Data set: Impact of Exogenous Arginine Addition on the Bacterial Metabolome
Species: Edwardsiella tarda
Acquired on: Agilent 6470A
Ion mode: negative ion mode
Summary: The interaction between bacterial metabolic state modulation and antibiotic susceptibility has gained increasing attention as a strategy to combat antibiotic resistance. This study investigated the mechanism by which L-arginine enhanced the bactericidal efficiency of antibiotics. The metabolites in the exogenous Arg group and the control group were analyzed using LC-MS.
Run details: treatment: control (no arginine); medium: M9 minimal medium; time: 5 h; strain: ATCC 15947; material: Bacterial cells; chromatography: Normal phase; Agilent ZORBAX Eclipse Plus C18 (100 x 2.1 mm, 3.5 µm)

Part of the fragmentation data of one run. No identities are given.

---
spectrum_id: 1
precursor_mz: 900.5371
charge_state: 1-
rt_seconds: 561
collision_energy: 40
mass_to_charge: [78.958, 167.010, 214.048, 253.217, 267.231, 281.248, 282.251, 421.235, 478.293, 479.297]
relInt: [963, 292, 255, 3298, 426, 10000, 336, 2391, 6660, 311]

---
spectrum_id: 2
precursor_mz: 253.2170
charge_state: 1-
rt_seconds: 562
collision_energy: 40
mass_to_charge: [253.155, 253.168, 253.217, 253.282, 253.296]
relInt: [91, 67, 10000, 73, 86]

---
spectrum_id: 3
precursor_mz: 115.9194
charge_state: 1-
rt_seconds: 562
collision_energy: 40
mass_to_charge: [99.925, 100.925, 115.920]
relInt: [3206, 141, 10000]

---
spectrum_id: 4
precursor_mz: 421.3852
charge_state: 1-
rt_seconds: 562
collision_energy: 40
mass_to_charge: [78.958, 110.984, 167.010, 185.021, 253.217, 254.220]
relInt: [1033, 802, 1006, 277, 10000, 904]

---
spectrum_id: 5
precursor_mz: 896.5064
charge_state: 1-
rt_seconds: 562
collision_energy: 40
mass_to_charge: [78.958, 140.011, 167.010, 196.037, 218.984, 253.217, 255.233, 421.236, 452.278, 896.507]
relInt: [2683, 537, 776, 955, 605, 6064, 10000, 3525, 6895, 692]

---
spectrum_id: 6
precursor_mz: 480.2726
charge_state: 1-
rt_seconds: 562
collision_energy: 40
mass_to_charge: [78.958, 140.010, 152.995, 196.037, 253.217, 255.233, 269.238, 281.248, 282.252, 283.255]
relInt: [1331, 439, 672, 208, 2878, 2280, 241, 4912, 5459, 10000]

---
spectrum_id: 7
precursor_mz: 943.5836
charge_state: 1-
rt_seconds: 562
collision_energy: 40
mass_to_charge: [78.958, 152.995, 196.038, 267.233, 268.235, 281.248, 282.251, 464.279, 478.292, 479.293]
relInt: [1989, 571, 905, 7603, 606, 10000, 511, 5464, 6875, 688]

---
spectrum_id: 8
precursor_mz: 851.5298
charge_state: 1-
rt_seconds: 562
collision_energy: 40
mass_to_charge: [78.958, 110.984, 167.010, 177.841, 224.864, 253.217, 254.222, 421.235, 450.660, 458.354]
relInt: [1310, 826, 999, 428, 555, 10000, 398, 8633, 410, 406]

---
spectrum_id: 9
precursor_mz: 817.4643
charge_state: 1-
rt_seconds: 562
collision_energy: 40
mass_to_charge: [78.958, 167.010, 209.805, 218.843, 218.863, 218.884, 227.201, 253.217, 395.220, 421.235]
relInt: [1666, 836, 684, 1487, 2036, 1357, 10000, 9048, 5796, 6558]

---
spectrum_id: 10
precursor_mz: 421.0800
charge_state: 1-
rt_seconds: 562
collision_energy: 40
mass_to_charge: [78.958, 110.984, 167.010, 185.021, 253.217]
relInt: [989, 630, 906, 257, 10000]

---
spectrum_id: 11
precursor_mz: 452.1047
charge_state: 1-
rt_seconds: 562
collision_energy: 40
mass_to_charge: [78.958, 140.011, 196.037, 214.048, 218.066, 255.233, 256.236]
relInt: [1122, 418, 873, 210, 310, 10000, 325]

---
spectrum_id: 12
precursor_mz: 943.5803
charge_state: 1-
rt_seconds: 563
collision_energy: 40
mass_to_charge: [78.958, 140.011, 196.035, 224.863, 252.159, 267.232, 281.248, 464.277, 478.292, 687.135]
relInt: [1874, 668, 677, 687, 545, 7588, 10000, 6279, 5972, 507]

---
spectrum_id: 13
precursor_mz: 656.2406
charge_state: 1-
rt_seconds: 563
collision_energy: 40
mass_to_charge: [78.958, 112.985, 140.010, 152.994, 196.035, 224.861, 248.960, 255.232, 452.278, 520.263]
relInt: [2350, 3757, 722, 1128, 1388, 869, 798, 10000, 6792, 1562]

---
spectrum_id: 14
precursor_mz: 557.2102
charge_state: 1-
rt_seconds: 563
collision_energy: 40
mass_to_charge: [78.958, 110.984, 112.984, 167.011, 218.875, 218.901, 253.217, 267.233, 421.236, 489.221]
relInt: [1559, 840, 503, 1671, 765, 277, 10000, 268, 5840, 3064]

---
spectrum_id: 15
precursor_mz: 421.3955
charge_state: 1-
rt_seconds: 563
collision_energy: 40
mass_to_charge: [78.958, 110.984, 167.011, 185.021, 253.217, 254.220]
relInt: [1089, 822, 1011, 246, 10000, 678]

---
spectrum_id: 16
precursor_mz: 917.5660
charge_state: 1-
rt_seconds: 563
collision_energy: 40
mass_to_charge: [78.958, 140.011, 196.037, 218.869, 218.896, 255.233, 267.233, 452.278, 464.277, 495.269]
relInt: [1985, 619, 1379, 434, 676, 7480, 10000, 6724, 7124, 868]

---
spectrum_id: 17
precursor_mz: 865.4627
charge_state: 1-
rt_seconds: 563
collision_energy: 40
mass_to_charge: [78.958, 110.984, 167.011, 253.217, 254.220, 421.236, 422.241, 865.462]
relInt: [1409, 895, 848, 10000, 293, 6792, 205, 578]

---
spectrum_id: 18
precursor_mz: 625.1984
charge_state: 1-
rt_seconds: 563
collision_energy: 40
mass_to_charge: [78.958, 110.984, 112.984, 152.995, 167.011, 253.187, 253.217, 254.221, 421.236, 489.222]
relInt: [1445, 966, 1870, 302, 1661, 302, 10000, 312, 4844, 2781]

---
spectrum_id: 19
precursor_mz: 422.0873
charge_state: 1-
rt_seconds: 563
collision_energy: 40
mass_to_charge: [78.958, 110.984, 167.010, 168.014, 185.021, 253.217, 254.221]
relInt: [2637, 1705, 1558, 236, 345, 8462, 10000]

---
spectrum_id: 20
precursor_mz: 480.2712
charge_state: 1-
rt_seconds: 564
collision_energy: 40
mass_to_charge: [78.958, 140.010, 152.994, 253.217, 254.219, 255.233, 267.233, 281.248, 282.252, 283.255]
relInt: [2373, 450, 1653, 6494, 917, 4148, 362, 5615, 5615, 10000]

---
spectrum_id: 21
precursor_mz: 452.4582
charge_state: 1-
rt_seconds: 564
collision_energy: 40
mass_to_charge: [78.958, 140.011, 196.037, 255.233, 256.236]
relInt: [1351, 409, 818, 10000, 551]

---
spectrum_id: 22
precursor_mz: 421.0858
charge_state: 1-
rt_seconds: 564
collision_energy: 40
mass_to_charge: [78.958, 110.984, 167.010, 185.021, 253.217, 254.220]
relInt: [903, 672, 954, 207, 10000, 245]

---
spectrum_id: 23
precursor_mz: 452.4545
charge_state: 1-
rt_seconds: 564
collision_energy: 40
mass_to_charge: [78.958, 140.011, 196.037, 255.233, 256.236]
relInt: [1254, 446, 881, 10000, 635]

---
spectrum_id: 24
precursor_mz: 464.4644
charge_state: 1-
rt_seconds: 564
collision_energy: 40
mass_to_charge: [78.958, 140.011, 196.037, 267.233, 268.236]
relInt: [1318, 447, 676, 10000, 642]

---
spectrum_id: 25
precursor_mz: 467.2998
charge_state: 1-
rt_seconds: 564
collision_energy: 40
mass_to_charge: [78.958, 210.053, 253.216, 255.233, 256.236, 267.233, 268.236, 269.239, 270.242, 421.238]
relInt: [3842, 702, 705, 4952, 10000, 1691, 5834, 3235, 4283, 455]

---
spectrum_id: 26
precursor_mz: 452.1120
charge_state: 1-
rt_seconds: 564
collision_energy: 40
mass_to_charge: [78.958, 140.010, 196.037, 255.233, 256.236]
relInt: [1388, 390, 757, 10000, 309]

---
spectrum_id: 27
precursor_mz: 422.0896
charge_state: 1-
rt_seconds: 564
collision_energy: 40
mass_to_charge: [78.958, 110.984, 167.010, 185.021, 253.217, 254.220]
relInt: [1350, 801, 1292, 344, 10000, 4915]

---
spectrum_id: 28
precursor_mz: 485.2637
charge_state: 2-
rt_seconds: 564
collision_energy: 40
mass_to_charge: [78.958, 152.994, 196.037, 227.201, 228.204, 253.217, 303.442, 485.267, 693.937, 717.311]
relInt: [3530, 8091, 1049, 10000, 993, 9824, 1442, 7734, 1230, 1621]

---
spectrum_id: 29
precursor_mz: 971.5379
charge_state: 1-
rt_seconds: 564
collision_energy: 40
mass_to_charge: [78.958, 96.968, 152.995, 196.038, 227.201, 253.216, 267.234, 520.267, 546.286, 971.542]
relInt: [7783, 649, 10000, 706, 2832, 2281, 524, 1251, 1265, 3345]

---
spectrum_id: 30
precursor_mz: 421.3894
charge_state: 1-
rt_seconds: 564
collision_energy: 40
mass_to_charge: [78.958, 110.984, 167.010, 185.022, 253.217, 254.220]
relInt: [1068, 754, 1040, 234, 10000, 673]

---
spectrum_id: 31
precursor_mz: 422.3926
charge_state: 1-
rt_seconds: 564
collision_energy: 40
mass_to_charge: [78.958, 110.984, 167.010, 168.014, 185.021, 253.217, 254.221, 255.223]
relInt: [1210, 912, 920, 266, 255, 2820, 10000, 333]

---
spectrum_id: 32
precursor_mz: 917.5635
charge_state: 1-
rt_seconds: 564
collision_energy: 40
mass_to_charge: [78.958, 152.995, 196.037, 217.778, 217.805, 255.233, 267.233, 452.278, 464.277, 495.273]
relInt: [2200, 617, 1169, 2810, 723, 5229, 10000, 5474, 5605, 3005]

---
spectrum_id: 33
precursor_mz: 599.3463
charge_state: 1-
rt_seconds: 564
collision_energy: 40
mass_to_charge: [78.958, 96.968, 152.995, 196.036, 227.201, 267.233, 464.281, 532.266, 588.645, 599.347]
relInt: [4065, 483, 6519, 585, 841, 10000, 1498, 598, 520, 6226]

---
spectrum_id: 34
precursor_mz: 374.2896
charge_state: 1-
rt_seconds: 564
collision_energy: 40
mass_to_charge: [102.955, 121.037, 129.846, 217.036, 224.842, 224.887]
relInt: [10000, 4168, 3351, 3839, 5112, 4353]

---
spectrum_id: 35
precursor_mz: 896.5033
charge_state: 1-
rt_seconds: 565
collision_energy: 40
mass_to_charge: [78.958, 110.984, 196.037, 218.857, 218.878, 253.217, 255.233, 421.236, 452.278, 896.512]
relInt: [2942, 810, 838, 1093, 1037, 8110, 10000, 3997, 8335, 932]

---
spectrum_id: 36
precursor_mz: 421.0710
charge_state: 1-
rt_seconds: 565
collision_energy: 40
mass_to_charge: [78.958, 110.984, 167.010, 185.021, 253.217]
relInt: [984, 773, 917, 247, 10000]

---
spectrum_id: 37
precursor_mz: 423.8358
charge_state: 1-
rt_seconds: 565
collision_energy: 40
mass_to_charge: [78.958, 110.984, 167.010, 168.014, 169.015, 227.201, 253.217, 254.220, 255.223, 256.226]
relInt: [1781, 990, 975, 426, 583, 1523, 5737, 5020, 10000, 590]

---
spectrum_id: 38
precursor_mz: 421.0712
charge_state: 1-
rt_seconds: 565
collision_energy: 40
mass_to_charge: [78.958, 110.984, 167.010, 185.021, 253.217, 254.220]
relInt: [2424, 1454, 1410, 375, 10000, 6958]

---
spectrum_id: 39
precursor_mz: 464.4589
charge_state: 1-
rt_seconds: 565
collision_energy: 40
mass_to_charge: [78.958, 140.011, 196.037, 214.048, 267.233, 268.236]
relInt: [1282, 427, 719, 222, 10000, 601]

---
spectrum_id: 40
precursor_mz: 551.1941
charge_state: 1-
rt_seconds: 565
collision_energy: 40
mass_to_charge: [78.958, 152.995, 164.926, 167.011, 217.952, 217.992, 224.872, 268.976, 373.148, 505.185]
relInt: [10000, 7246, 1674, 3616, 3049, 4236, 1525, 2605, 3047, 4727]

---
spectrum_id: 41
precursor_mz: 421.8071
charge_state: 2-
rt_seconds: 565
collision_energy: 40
mass_to_charge: [78.958, 110.984, 167.010, 185.021, 253.217, 254.220]
relInt: [753, 712, 1090, 260, 10000, 1398]

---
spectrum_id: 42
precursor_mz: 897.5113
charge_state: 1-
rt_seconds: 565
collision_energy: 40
mass_to_charge: [78.958, 112.984, 223.772, 253.217, 254.221, 255.231, 256.237, 421.237, 452.279, 453.282]
relInt: [4097, 3638, 2529, 10000, 2827, 5996, 4333, 5708, 2717, 4905]

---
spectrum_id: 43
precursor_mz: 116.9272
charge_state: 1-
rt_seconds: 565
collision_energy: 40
mass_to_charge: [99.925, 100.925, 116.928]
relInt: [1896, 399, 10000]

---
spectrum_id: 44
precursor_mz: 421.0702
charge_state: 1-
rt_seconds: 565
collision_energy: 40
mass_to_charge: [78.958, 110.984, 167.010, 185.022, 253.217, 254.221]
relInt: [995, 714, 965, 252, 10000, 360]

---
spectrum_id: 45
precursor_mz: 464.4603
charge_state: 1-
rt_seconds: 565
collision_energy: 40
mass_to_charge: [78.958, 140.011, 196.037, 214.048, 267.233, 268.236]
relInt: [1164, 385, 783, 234, 10000, 629]

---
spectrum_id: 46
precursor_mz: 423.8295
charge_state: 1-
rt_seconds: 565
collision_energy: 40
mass_to_charge: [78.958, 80.962, 110.984, 167.010, 169.015, 227.201, 253.217, 254.220, 255.223, 256.226]
relInt: [2067, 394, 1108, 944, 566, 1967, 5864, 5093, 10000, 598]

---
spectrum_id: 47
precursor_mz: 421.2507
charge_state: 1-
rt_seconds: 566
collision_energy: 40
mass_to_charge: [78.958, 110.984, 167.010, 185.021, 253.217, 254.221]
relInt: [1045, 773, 945, 231, 10000, 304]

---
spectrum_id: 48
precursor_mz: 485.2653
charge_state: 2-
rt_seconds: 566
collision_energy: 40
mass_to_charge: [78.958, 152.995, 227.201, 253.217, 301.353, 303.442, 313.257, 485.266, 704.925, 717.303]
relInt: [3376, 6621, 9512, 10000, 890, 1345, 991, 8062, 889, 1053]

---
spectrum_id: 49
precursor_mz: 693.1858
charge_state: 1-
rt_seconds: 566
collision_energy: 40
mass_to_charge: [78.958, 112.984, 139.978, 167.010, 253.217, 336.393, 349.376, 421.236, 489.225, 648.367]
relInt: [1465, 3274, 520, 1584, 10000, 536, 632, 3154, 4514, 671]

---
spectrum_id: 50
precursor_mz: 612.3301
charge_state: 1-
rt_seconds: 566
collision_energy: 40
mass_to_charge: [78.958, 140.011, 152.995, 196.037, 220.156, 267.233, 268.237, 464.278, 476.271, 612.332]
relInt: [1941, 348, 710, 994, 985, 10000, 452, 6035, 390, 504]

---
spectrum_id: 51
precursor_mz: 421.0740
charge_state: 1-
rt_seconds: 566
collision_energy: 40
mass_to_charge: [78.958, 110.984, 152.995, 167.011, 185.020, 253.217]
relInt: [828, 685, 230, 909, 232, 10000]

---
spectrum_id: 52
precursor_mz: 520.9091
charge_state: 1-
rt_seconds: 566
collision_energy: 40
mass_to_charge: [78.958, 112.984, 193.907, 196.894, 248.960, 253.217, 255.233, 256.236, 452.278, 453.284]
relInt: [4016, 6494, 1265, 1154, 2695, 1517, 10000, 1144, 7236, 1190]

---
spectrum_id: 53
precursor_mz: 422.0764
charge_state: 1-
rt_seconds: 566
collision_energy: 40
mass_to_charge: [78.958, 110.984, 152.995, 167.010, 185.021, 253.217, 254.220]
relInt: [1763, 1096, 321, 1395, 323, 10000, 6777]

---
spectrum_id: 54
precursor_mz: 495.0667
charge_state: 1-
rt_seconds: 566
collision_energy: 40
mass_to_charge: [78.958, 152.995, 227.032, 267.233]
relInt: [462, 1073, 294, 10000]

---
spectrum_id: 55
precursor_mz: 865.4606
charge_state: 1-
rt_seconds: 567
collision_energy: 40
mass_to_charge: [78.958, 110.984, 152.995, 167.010, 185.022, 253.186, 253.217, 254.220, 421.236, 865.462]
relInt: [1373, 764, 300, 921, 327, 277, 10000, 244, 7085, 688]

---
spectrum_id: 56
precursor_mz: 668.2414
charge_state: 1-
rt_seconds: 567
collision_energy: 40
mass_to_charge: [78.958, 112.984, 115.920, 152.994, 196.037, 218.062, 267.232, 464.278, 532.268, 534.253]
relInt: [2219, 1131, 2200, 728, 1223, 7979, 10000, 4468, 1985, 720]

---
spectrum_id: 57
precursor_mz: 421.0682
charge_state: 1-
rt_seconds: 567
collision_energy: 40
mass_to_charge: [78.958, 110.984, 152.995, 167.010, 185.021, 253.217]
relInt: [1075, 682, 334, 953, 250, 10000]

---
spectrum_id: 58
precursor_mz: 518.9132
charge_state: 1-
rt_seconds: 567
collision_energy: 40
mass_to_charge: [62.920, 78.958, 152.995, 190.106, 218.226, 253.217, 254.222, 267.233, 295.011, 450.262]
relInt: [828, 3098, 2451, 957, 10000, 7524, 1103, 3318, 883, 3481]

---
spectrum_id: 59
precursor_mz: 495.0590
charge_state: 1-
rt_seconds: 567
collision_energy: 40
mass_to_charge: [78.958, 152.995, 227.032, 267.233]
relInt: [673, 1262, 276, 10000]

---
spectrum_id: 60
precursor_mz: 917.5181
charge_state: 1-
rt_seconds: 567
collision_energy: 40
mass_to_charge: [78.958, 152.994, 218.838, 218.858, 218.879, 255.232, 267.233, 268.235, 464.279, 495.272]
relInt: [732, 1355, 534, 784, 719, 702, 10000, 380, 615, 7905]

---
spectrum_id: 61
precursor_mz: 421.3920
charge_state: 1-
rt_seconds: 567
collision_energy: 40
mass_to_charge: [78.958, 110.984, 152.995, 167.010, 185.021, 253.217, 254.221]
relInt: [1088, 721, 487, 934, 226, 10000, 667]

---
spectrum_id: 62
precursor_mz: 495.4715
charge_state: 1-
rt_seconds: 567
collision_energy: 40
mass_to_charge: [78.958, 152.995, 227.032, 267.233, 268.236]
relInt: [491, 1056, 247, 10000, 531]

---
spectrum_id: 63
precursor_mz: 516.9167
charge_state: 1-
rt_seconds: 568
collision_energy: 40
mass_to_charge: [78.958, 152.995, 209.993, 221.980, 227.202, 253.219, 267.232, 403.164]
relInt: [5576, 7310, 4092, 4067, 7163, 6782, 10000, 4724]

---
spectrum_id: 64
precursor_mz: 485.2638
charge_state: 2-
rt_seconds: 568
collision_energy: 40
mass_to_charge: [78.958, 152.995, 196.037, 217.808, 217.835, 227.201, 253.217, 303.444, 474.746, 485.264]
relInt: [3645, 7563, 1232, 3428, 7935, 10000, 9917, 1436, 1045, 8057]

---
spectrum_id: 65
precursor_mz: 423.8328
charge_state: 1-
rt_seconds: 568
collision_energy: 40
mass_to_charge: [78.958, 110.984, 152.995, 167.011, 169.015, 227.201, 253.217, 254.220, 255.223, 256.226]
relInt: [2389, 1039, 754, 934, 553, 2788, 5674, 5142, 10000, 617]

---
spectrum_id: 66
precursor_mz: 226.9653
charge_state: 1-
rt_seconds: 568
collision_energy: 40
mass_to_charge: [86.992, 102.988, 114.987, 130.982, 142.991, 152.995, 158.977, 162.998, 178.992, 221.843]
relInt: [906, 1377, 1644, 7884, 942, 1556, 10000, 682, 686, 723]

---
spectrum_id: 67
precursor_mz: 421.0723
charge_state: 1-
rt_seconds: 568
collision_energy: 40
mass_to_charge: [78.958, 110.984, 152.995, 167.010, 185.021, 253.217]
relInt: [1197, 701, 942, 942, 214, 10000]

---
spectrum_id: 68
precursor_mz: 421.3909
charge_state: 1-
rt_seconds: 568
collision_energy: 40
mass_to_charge: [78.958, 110.984, 152.995, 167.011, 185.021, 253.217, 254.220]
relInt: [1416, 715, 903, 873, 220, 10000, 420]

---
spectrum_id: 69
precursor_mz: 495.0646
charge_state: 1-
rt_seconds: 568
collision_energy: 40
mass_to_charge: [78.958, 152.995, 267.233, 268.236]
relInt: [563, 1108, 10000, 278]

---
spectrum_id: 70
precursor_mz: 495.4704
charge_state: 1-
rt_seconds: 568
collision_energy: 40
mass_to_charge: [78.958, 152.995, 227.032, 267.233, 268.236]
relInt: [503, 1190, 237, 10000, 440]

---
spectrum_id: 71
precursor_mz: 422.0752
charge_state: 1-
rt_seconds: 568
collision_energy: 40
mass_to_charge: [78.958, 110.984, 152.995, 167.010, 185.021, 253.217, 254.220]
relInt: [3254, 1465, 1819, 1556, 356, 9189, 10000]

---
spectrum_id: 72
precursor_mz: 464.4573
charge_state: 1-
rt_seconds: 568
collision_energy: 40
mass_to_charge: [78.958, 140.011, 196.037, 267.233, 268.236]
relInt: [1179, 363, 671, 10000, 652]

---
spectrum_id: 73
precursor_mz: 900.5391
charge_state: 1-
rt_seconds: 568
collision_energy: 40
mass_to_charge: [78.958, 152.995, 167.011, 253.217, 281.248, 282.252, 421.236, 422.238, 478.294, 479.298]
relInt: [3315, 3611, 358, 2720, 10000, 376, 4084, 343, 6802, 684]

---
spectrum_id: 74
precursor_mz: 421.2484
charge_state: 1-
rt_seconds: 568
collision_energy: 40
mass_to_charge: [78.958, 110.984, 152.995, 167.010, 185.021, 218.966, 253.217, 254.221]
relInt: [1508, 748, 1332, 970, 224, 210, 10000, 438]

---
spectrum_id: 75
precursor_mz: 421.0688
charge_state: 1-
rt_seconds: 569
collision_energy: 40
mass_to_charge: [78.958, 110.984, 152.995, 167.010, 185.021, 253.217, 254.220]
relInt: [1583, 755, 1427, 928, 235, 10000, 341]

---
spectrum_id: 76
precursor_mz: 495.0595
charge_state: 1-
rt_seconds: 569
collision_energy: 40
mass_to_charge: [78.958, 152.995, 227.032, 267.233]
relInt: [400, 1129, 268, 10000]

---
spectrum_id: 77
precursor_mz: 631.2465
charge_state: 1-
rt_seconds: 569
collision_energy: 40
mass_to_charge: [64.912, 78.958, 112.984, 152.995, 267.233, 495.273, 551.478, 626.124]
relInt: [332, 962, 424, 1785, 10000, 6416, 324, 352]

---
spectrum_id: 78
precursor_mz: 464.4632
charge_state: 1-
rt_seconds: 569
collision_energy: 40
mass_to_charge: [78.958, 140.011, 196.037, 214.048, 217.857, 267.233, 268.236]
relInt: [1053, 376, 737, 209, 265, 10000, 478]

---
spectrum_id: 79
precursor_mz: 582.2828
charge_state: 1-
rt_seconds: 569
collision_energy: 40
mass_to_charge: [78.958, 152.995, 174.955, 217.829, 217.870, 227.202, 242.943, 267.233, 354.074, 582.285]
relInt: [2274, 10000, 1445, 1564, 1042, 1965, 648, 779, 847, 1506]

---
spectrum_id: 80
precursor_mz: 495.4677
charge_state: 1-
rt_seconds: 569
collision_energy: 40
mass_to_charge: [78.958, 152.995, 227.032, 267.233, 268.236]
relInt: [456, 1216, 267, 10000, 352]

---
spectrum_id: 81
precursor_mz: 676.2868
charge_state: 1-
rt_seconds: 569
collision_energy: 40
mass_to_charge: [78.958, 96.968, 140.010, 152.995, 196.037, 267.233, 421.235, 464.280, 578.316, 676.286]
relInt: [10000, 5444, 640, 5044, 437, 3296, 1814, 429, 1050, 3220]

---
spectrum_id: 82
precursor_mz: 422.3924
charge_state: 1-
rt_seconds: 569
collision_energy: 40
mass_to_charge: [78.958, 110.984, 152.995, 153.998, 167.011, 168.014, 185.021, 253.217, 254.221, 255.224]
relInt: [2008, 811, 2167, 430, 868, 205, 303, 2656, 10000, 338]

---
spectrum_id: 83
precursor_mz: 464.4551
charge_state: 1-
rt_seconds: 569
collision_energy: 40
mass_to_charge: [78.958, 140.011, 196.037, 214.047, 267.233, 268.236]
relInt: [1138, 384, 730, 209, 10000, 508]

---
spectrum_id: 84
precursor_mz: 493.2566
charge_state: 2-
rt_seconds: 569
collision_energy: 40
mass_to_charge: [78.958, 152.995, 218.289, 227.201, 265.217, 267.233, 268.236, 282.251, 421.236, 493.255]
relInt: [3809, 10000, 1943, 1984, 5942, 2336, 2932, 2729, 2140, 6294]

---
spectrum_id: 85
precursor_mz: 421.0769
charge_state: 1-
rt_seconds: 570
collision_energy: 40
mass_to_charge: [78.958, 110.984, 152.995, 167.010, 185.021, 218.852, 253.217, 254.220]
relInt: [1462, 627, 2480, 851, 278, 209, 10000, 274]

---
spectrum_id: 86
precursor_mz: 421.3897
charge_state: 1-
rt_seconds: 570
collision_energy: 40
mass_to_charge: [78.958, 110.984, 152.995, 167.010, 185.021, 253.217, 254.221]
relInt: [2076, 627, 2642, 896, 244, 10000, 421]

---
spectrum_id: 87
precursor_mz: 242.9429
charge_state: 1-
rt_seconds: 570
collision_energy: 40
mass_to_charge: [87.096, 118.965, 146.960, 160.976, 173.981, 174.955, 202.991, 235.261]
relInt: [232, 1721, 8096, 284, 257, 10000, 247, 219]

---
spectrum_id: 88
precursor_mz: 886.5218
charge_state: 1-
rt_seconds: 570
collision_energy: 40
mass_to_charge: [78.958, 152.995, 196.037, 217.774, 217.801, 253.217, 267.233, 268.237, 421.235, 464.278]
relInt: [5479, 8535, 514, 3030, 854, 2517, 10000, 523, 5879, 7349]

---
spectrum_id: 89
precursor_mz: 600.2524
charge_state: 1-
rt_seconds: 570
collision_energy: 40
mass_to_charge: [78.958, 140.010, 152.994, 196.037, 235.247, 267.233, 464.277, 532.264, 545.244, 587.438]
relInt: [1433, 841, 939, 763, 568, 10000, 5273, 1901, 518, 537]

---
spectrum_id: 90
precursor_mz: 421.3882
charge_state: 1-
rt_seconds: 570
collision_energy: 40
mass_to_charge: [78.958, 110.984, 152.995, 167.010, 185.021, 253.217, 254.220]
relInt: [2194, 654, 3313, 796, 273, 10000, 664]

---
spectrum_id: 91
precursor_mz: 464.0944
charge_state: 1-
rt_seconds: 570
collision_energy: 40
mass_to_charge: [78.958, 140.011, 196.037, 267.233]
relInt: [1176, 370, 676, 10000]

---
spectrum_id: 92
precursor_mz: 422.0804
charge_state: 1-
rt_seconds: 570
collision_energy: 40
mass_to_charge: [78.958, 110.984, 152.995, 153.998, 167.010, 171.005, 185.021, 253.217, 254.220]
relInt: [2957, 856, 4558, 321, 1092, 221, 339, 10000, 5796]

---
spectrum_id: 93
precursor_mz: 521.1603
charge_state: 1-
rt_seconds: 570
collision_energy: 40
mass_to_charge: [78.958, 112.984, 152.995, 178.883, 180.972, 196.894, 248.960, 256.236, 316.948, 521.162]
relInt: [2067, 10000, 737, 1088, 1454, 2179, 3694, 684, 1241, 1975]

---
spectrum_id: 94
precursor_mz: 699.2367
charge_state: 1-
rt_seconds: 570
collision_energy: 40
mass_to_charge: [78.958, 112.984, 152.995, 224.857, 261.780, 265.041, 267.233, 268.235, 495.271, 563.261]
relInt: [1322, 506, 1621, 659, 491, 493, 10000, 527, 5908, 679]

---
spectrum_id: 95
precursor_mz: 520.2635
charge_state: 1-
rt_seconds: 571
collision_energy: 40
mass_to_charge: [78.958, 112.984, 152.995, 220.848, 248.960, 253.218, 255.233, 267.233, 281.249, 452.278]
relInt: [3362, 10000, 2203, 2942, 4326, 2357, 8960, 2820, 2229, 7676]

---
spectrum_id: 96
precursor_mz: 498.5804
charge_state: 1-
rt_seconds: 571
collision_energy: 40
mass_to_charge: [78.958, 152.995, 153.998, 154.999, 218.848, 253.217, 267.233, 268.236, 269.239, 270.242]
relInt: [1097, 1785, 378, 795, 667, 905, 2981, 10000, 4597, 4897]

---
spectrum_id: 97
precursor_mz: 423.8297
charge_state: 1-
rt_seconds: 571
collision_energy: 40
mass_to_charge: [78.958, 110.984, 152.995, 153.998, 154.999, 167.011, 227.201, 253.217, 254.221, 255.223]
relInt: [4666, 1058, 4136, 1191, 2072, 806, 4910, 5898, 4802, 10000]

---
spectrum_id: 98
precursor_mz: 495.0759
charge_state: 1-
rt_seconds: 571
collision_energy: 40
mass_to_charge: [78.958, 152.995, 227.032, 267.233]
relInt: [514, 1181, 272, 10000]

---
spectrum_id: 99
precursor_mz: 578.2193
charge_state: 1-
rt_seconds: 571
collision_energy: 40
mass_to_charge: [78.958, 115.920, 152.995, 179.891, 196.895, 217.856, 217.883, 267.233, 281.248, 578.220]
relInt: [5977, 627, 10000, 732, 800, 1339, 1160, 3823, 1075, 2219]

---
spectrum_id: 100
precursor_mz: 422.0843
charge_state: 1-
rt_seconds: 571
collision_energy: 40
mass_to_charge: [78.958, 96.968, 110.984, 152.995, 153.998, 167.010, 171.005, 185.021, 253.217, 254.220]
relInt: [4226, 372, 1028, 6035, 662, 1324, 214, 398, 10000, 7983]
